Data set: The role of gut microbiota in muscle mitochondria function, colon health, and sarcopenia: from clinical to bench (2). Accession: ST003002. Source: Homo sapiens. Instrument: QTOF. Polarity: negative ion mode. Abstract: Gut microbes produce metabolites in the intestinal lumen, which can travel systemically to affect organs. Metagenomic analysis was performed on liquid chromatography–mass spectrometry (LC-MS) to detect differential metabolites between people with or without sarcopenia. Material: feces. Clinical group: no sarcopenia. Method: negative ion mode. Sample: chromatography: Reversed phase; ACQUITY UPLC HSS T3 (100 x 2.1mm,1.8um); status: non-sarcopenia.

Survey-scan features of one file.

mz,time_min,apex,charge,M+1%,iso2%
209.080,4.41,8.7e2,-,-,-
349.936,4.41,8.6e2,-,-,-
313.959,4.41,8.3e2,-,-,-
232.984,4.41,4.9e2,-,-,-
288.040,4.41,4.4e2,-,-,-
269.139,4.41,4.2e2,-,-,-
431.210,4.41,4.1e2,-,-,-
323.976,4.41,3.3e2,-,-,-
311.961,4.42,1.3e3,-,-,-
500.263,4.42,7.3e2,-,-,-
375.109,4.42,4.7e2,-,-,-
503.123,4.42,4.5e2,-,-,-
169.087,4.42,4.1e2,-,-,-
468.249,4.42,2.7e2,-,-,-
379.095,4.43,8.9e2,-,-,-
579.093,4.43,7.2e2,-,-,-
173.082,4.43,6.3e2,-,-,-
295.154,4.43,3.6e2,-,-,-
536.214,4.44,3.8e2,-,-,-
408.221,4.44,3.1e2,-,-,-
387.168,4.45,1.7e3,1,20,-
136.077,4.45,1.7e3,-,-,-
400.171,4.45,9.9e2,-,-,-
392.098,4.45,8.3e2,-,-,-
241.122,4.45,8.2e2,-,-,-
498.016,4.45,4.9e2,-,-,-
500.014,4.45,4.4e2,-,-,-
449.158,4.45,4.0e2,-,-,-
422.154,4.45,3.8e2,-,-,-
433.257,4.45,3.7e2,-,-,-
395.134,4.45,3.4e2,-,-,-
134.894,4.45,3.0e2,-,-,-
359.077,4.45,1.1e3,-,-,-
275.176,4.45,6.2e2,-,-,-
223.840,4.45,5.7e2,-,-,-
239.130,4.45,3.5e2,-,-,-
259.118,4.46,6.9e2,-,-,-
353.170,4.46,5.2e2,-,-,-
373.185,4.46,5.2e2,-,-,-
289.193,4.46,4.4e2,-,-,-
